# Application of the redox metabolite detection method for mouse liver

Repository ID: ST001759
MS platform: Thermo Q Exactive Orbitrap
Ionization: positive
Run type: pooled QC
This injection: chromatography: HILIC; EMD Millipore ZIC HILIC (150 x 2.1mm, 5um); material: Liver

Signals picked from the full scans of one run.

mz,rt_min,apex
166.107,12.45,3.4e4
294.227,12.45,3.3e4
444.331,12.45,2.8e4
100.024,12.45,2.6e4
621.439,12.45,2.4e4
251.046,12.45,2.3e4
202.069,12.45,2.3e4
260.912,12.45,2.1e4
266.914,12.45,2.1e4
141.066,12.45,1.9e4
327.078,12.49,3.3e4
186.912,12.49,2.9e4
685.202,12.49,2.6e4
445.119,12.49,2.4e4
274.944,12.49,2.3e4
102.055,12.49,2.3e4
280.983,12.49,2.2e4
117.102,12.49,1.9e4
122.006,12.52,5.7e4
237.169,12.52,2.4e4
116.002,12.52,2.2e4
194.175,12.52,1.9e4
154.123,12.52,1.6e4
204.087,12.56,3.8e4
168.138,12.56,2.5e4
277.179,12.56,2.4e4
156.991,12.56,1.7e4
91.054,12.56,1.7e4
291.253,12.56,1.6e4
86.060,12.60,3.0e4
758.219,12.60,2.5e4
226.097,12.60,2.5e4
350.326,12.60,2.4e4
156.102,12.60,2.2e4
164.136,12.60,2.0e4
464.143,12.60,1.9e4
400.305,12.60,1.5e4
314.146,12.60,1.4e4
140.959,12.63,3.3e4
139.075,12.63,2.9e4
125.096,12.63,2.6e4
332.999,12.63,2.4e4
344.891,12.63,2.1e4
203.223,12.63,2.0e4
212.986,12.67,3.4e4
226.159,12.67,2.9e4
125.038,12.67,2.9e4
154.086,12.67,2.7e4
327.252,12.67,2.6e4
122.060,12.67,2.5e4
142.086,12.67,2.3e4
157.122,12.67,2.3e4
157.086,12.67,1.8e4
131.086,12.67,1.8e4
302.868,12.67,1.7e4
164.128,12.71,4.8e4
180.159,12.71,2.3e4
340.882,12.71,2.3e4
374.857,12.71,2.2e4
422.337,12.71,2.0e4
117.102,12.71,1.9e4
191.128,12.71,1.9e4
124.059,12.71,1.8e4
488.300,12.74,2.3e4
140.107,12.74,1.7e4
244.190,12.78,2.7e4
123.080,12.78,2.3e4
448.349,12.78,1.6e4
138.091,12.82,3.1e4
178.152,12.82,3.1e4
570.456,12.82,3.0e4
130.050,12.82,2.8e4
178.123,12.82,2.6e4
344.892,12.82,2.6e4
274.994,12.82,2.5e4
70.065,12.82,2.3e4
181.122,12.82,2.1e4
120.044,12.82,1.9e4
166.064,12.82,1.8e4
195.088,12.82,1.7e4
289.273,12.82,1.6e4
177.055,12.85,3.3e4
340.267,12.85,2.7e4
102.055,12.85,2.5e4
198.112,12.85,2.4e4
280.162,12.85,2.4e4
185.154,12.85,2.2e4
188.129,12.85,2.2e4
343.895,12.85,2.1e4
230.139,12.85,1.9e4
75.093,12.85,1.6e4
79.021,12.85,1.6e4
195.974,12.89,3.7e4
125.038,12.89,3.4e4
229.235,12.89,3.2e4
173.154,12.89,3.1e4
90.091,12.89,2.8e4
350.326,12.89,2.4e4
252.123,12.89,2.4e4
217.107,12.89,2.3e4
